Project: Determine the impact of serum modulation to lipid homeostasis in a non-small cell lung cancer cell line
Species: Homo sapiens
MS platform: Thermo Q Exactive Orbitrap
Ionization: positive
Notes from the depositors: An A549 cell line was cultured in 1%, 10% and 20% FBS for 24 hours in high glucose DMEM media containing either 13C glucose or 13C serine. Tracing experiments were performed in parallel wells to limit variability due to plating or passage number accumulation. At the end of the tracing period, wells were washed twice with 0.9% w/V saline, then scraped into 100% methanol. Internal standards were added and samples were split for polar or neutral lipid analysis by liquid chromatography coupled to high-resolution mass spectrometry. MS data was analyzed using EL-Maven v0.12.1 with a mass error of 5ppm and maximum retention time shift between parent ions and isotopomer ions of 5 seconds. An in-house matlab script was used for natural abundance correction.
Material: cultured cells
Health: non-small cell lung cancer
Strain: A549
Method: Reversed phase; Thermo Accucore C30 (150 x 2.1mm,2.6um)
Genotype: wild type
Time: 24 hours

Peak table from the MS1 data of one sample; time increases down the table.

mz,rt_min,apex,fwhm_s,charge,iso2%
776.296,14.82,8.9e5,7,1,5
758.285,14.82,6.2e5,7,1,5
798.278,14.82,4.2e5,6,1,-
361.326,14.82,3.9e5,46,-,-
793.322,14.83,2.0e5,8,1,-
596.509,14.83,1.2e5,7,-,-
612.163,14.84,4.9e5,45,-,-
821.354,14.84,3.1e5,8,-,-
355.368,14.85,5.4e5,48,1,-
384.402,14.85,2.5e5,47,-,-
697.657,14.85,1.4e5,14,1,-
778.230,14.86,5.7e5,23,1,-
791.307,14.86,3.9e5,8,1,-
675.675,14.86,3.9e5,28,1,11
321.315,14.86,3.4e5,48,-,-
819.338,14.87,4.9e5,8,1,-
796.262,14.87,3.7e5,9,1,-
383.399,14.88,1.1e6,47,-,-
613.163,14.89,2.2e5,43,-,-
730.528,14.96,2.6e5,16,1,-
441.297,14.97,2.6e5,86,-,-
322.077,14.97,1.6e5,345,-,-
516.426,14.98,1.3e5,9,-,-
488.394,15.00,4.2e5,8,1,-
464.373,15.00,1.8e5,85,1,-
327.252,15.00,1.2e5,9,-,-
493.349,15.01,1.6e5,7,1,-
674.529,15.04,1.1e5,11,-,-
887.553,15.06,6.4e5,6,1,25
889.498,15.06,4.9e5,7,1,20
867.516,15.06,1.4e5,7,1,-
892.508,15.06,1.3e5,6,1,31
385.273,15.07,5.4e5,8,1,-
388.283,15.07,3.7e5,8,1,-
895.518,15.07,3.1e5,8,1,-
673.527,15.07,3.0e5,9,-,-
911.480,15.07,2.2e5,9,1,23
917.500,15.08,1.6e5,8,1,-
419.315,15.10,5.5e5,81,1,-
704.521,15.11,3.7e5,12,1,12
647.421,15.12,2.7e5,8,1,-
433.331,15.16,1.8e5,28,-,-
376.297,15.21,1.4e5,55,-,-
682.459,15.25,1.9e5,7,1,-
710.490,15.25,1.6e5,7,1,-
866.563,15.29,1.2e5,7,1,-
860.543,15.30,1.9e5,6,1,-
582.544,15.32,1.5e5,24,1,-
886.558,15.40,3.8e5,6,1,26
892.579,15.40,2.5e5,6,1,19
692.521,15.47,1.3e5,18,-,-
670.241,15.48,3.9e5,25,1,-
791.307,15.50,2.8e5,6,-,-
819.339,15.51,1.4e5,5,1,-
730.538,15.52,1.6e5,10,1,-
672.239,15.52,1.3e5,24,-,-
661.526,15.58,1.5e5,10,-,-
666.427,15.60,2.3e5,7,1,-
649.401,15.61,2.2e5,7,1,-
694.459,15.61,1.3e5,6,1,-
776.579,15.65,1.5e5,8,1,33
469.328,15.65,1.3e5,34,-,-
779.589,15.66,2.9e5,9,1,25
485.360,15.66,1.6e5,6,1,-
463.378,15.67,2.4e5,6,1,-
696.474,15.68,8.5e5,11,1,10
739.506,15.68,1.1e5,5,1,-
724.506,15.69,4.9e5,12,-,-
819.338,15.69,1.1e5,6,-,-
796.262,15.70,1.2e5,5,1,-
791.307,15.71,4.1e5,6,1,-
774.280,15.71,1.8e5,7,1,-
854.247,15.73,1.8e5,13,1,-
852.554,15.74,2.6e5,8,-,-
876.289,15.74,1.5e5,7,1,-
725.509,15.75,2.2e5,12,1,-
758.285,15.75,1.5e5,6,1,-
892.579,15.75,1.9e5,8,1,-
793.322,15.75,1.6e5,5,1,-
686.182,15.76,5.9e5,22,1,38
886.559,15.76,2.9e5,8,1,28
853.556,15.76,1.4e5,9,-,-
447.346,15.77,2.8e5,35,-,-
701.430,15.77,2.3e5,12,1,-
874.274,15.78,2.9e5,8,1,-
719.569,15.78,1.5e5,9,1,-
919.331,15.79,1.1e5,9,1,-
626.215,15.80,1.5e5,17,-,-
649.401,15.83,3.5e5,6,1,10
283.069,15.83,2.7e5,166,-,-
477.466,15.83,1.3e5,8,1,-
589.225,15.84,7.7e5,3,-,-
397.146,15.84,4.5e5,140,1,-
752.522,15.84,2.2e5,11,1,31
755.532,15.84,2.1e5,11,1,40
645.272,15.84,1.3e5,20,-,-
496.508,15.93,4.4e5,7,1,-
524.540,15.93,1.4e5,7,-,-
479.482,15.94,4.1e5,7,1,-
750.564,15.95,1.6e5,14,-,-
791.307,15.96,6.0e5,6,1,-
686.542,15.96,2.6e5,11,-,-
823.297,15.96,2.3e5,12,1,-
819.338,15.96,1.3e5,6,1,-
683.532,15.97,6.1e5,10,1,30
774.280,15.97,2.4e5,6,1,-
689.552,15.97,2.1e5,11,-,-
690.555,15.97,1.9e5,11,-,-
691.558,15.97,1.8e5,10,1,53
687.544,15.98,2.6e5,12,-,-
717.553,15.99,3.4e5,8,1,-
688.548,15.99,2.8e5,10,-,-
647.422,16.00,5.1e5,6,1,10
726.485,16.00,1.4e5,6,1,-
828.553,16.02,3.9e5,9,1,-
793.322,16.02,1.3e5,5,-,-
758.285,16.02,1.2e5,6,1,-
566.455,16.05,2.7e5,12,1,-
566.552,16.05,2.0e5,9,1,-
549.524,16.06,1.1e5,9,1,-
526.519,16.07,2.9e5,8,1,-
662.511,16.07,1.3e5,21,1,-
509.492,16.07,1.2e5,8,1,-
531.474,16.09,1.7e5,8,1,-
554.551,16.09,1.2e5,8,1,-
888.574,16.09,1.2e5,9,1,44
753.573,16.10,1.1e5,8,1,-
812.543,16.12,1.1e5,5,1,-
780.539,16.13,3.0e5,13,-,-
854.569,16.15,5.2e5,10,1,-
712.526,16.15,3.8e5,13,1,-
715.536,16.15,3.4e5,12,1,-
702.505,16.15,2.4e5,22,1,-
705.516,16.15,1.7e5,17,-,-
493.444,16.16,1.4e5,5,-,-
671.475,16.17,1.4e5,6,-,-
668.465,16.17,1.4e5,8,1,-
485.339,16.18,1.4e5,6,-,-
492.441,16.19,3.7e5,6,-,-
596.560,16.20,1.1e5,10,-,-
781.547,16.22,9.2e5,27,1,-
340.357,16.22,3.2e5,7,1,-
878.568,16.22,2.9e5,9,1,21
788.571,16.22,1.9e5,16,-,-
785.561,16.23,2.4e5,12,-,-
784.555,16.23,1.7e5,20,-,-
756.553,16.23,1.5e5,7,-,-
732.535,16.23,1.4e5,13,1,-
774.280,16.25,7.3e5,5,1,-
844.578,16.25,5.4e5,8,1,19
819.338,16.25,3.3e5,6,1,-
796.262,16.25,3.2e5,6,1,-
789.574,16.25,2.5e5,13,1,-
843.514,16.25,2.3e5,8,1,-
841.568,16.25,2.3e5,8,1,31
849.534,16.25,1.4e5,8,1,-
697.525,16.25,9.6e5,8,1,13
838.559,16.25,9.5e5,8,1,19
681.562,16.25,9.4e5,8,1,81
679.556,16.25,7.9e5,8,1,-
731.532,16.25,5.4e5,19,-,-
776.296,16.25,5.3e5,6,1,-
685.576,16.25,4.6e5,9,1,50
783.551,16.25,3.0e5,24,-,-
787.567,16.25,2.6e5,12,-,-
758.284,16.25,2.6e5,6,1,-
786.563,16.25,1.6e5,12,-,-
385.273,16.25,1.4e5,8,-,-
821.354,16.25,1.4e5,6,-,-
339.289,16.25,1.3e5,10,-,-
865.495,16.25,1.1e5,8,1,-
728.522,16.26,3.8e5,48,-,-
798.278,16.26,2.2e5,6,1,-
348.201,16.30,3.5e5,266,1,-
729.525,16.30,1.7e5,21,-,-
325.125,16.31,1.0e6,247,-,-
516.425,16.32,9.4e5,7,1,-
778.537,16.32,5.7e5,31,1,-
521.381,16.32,3.5e5,8,1,-
544.457,16.32,2.4e5,7,1,-
1373.824,16.32,2.3e5,6,1,39
699.576,16.32,1.8e5,10,-,-
355.284,16.32,1.8e5,8,-,-
750.563,16.32,1.3e5,10,-,-
708.512,16.32,1.2e5,9,-,-
698.573,16.32,1.2e5,13,-,-
695.563,16.33,6.4e5,10,1,54
707.511,16.33,1.1e5,6,-,-
700.488,16.34,2.1e5,11,1,23
709.517,16.35,1.2e5,8,-,-
738.485,16.36,1.5e5,6,-,-
703.497,16.36,1.3e5,12,-,-
810.571,16.39,1.9e5,12,-,-
744.259,16.40,4.7e5,13,1,37
829.544,16.41,1.4e5,12,1,-
729.559,16.44,1.8e5,8,1,94
711.593,16.45,9.8e5,8,1,46
766.537,16.45,3.5e5,9,1,-
769.546,16.45,2.2e5,10,1,-
727.554,16.45,1.5e5,8,-,-
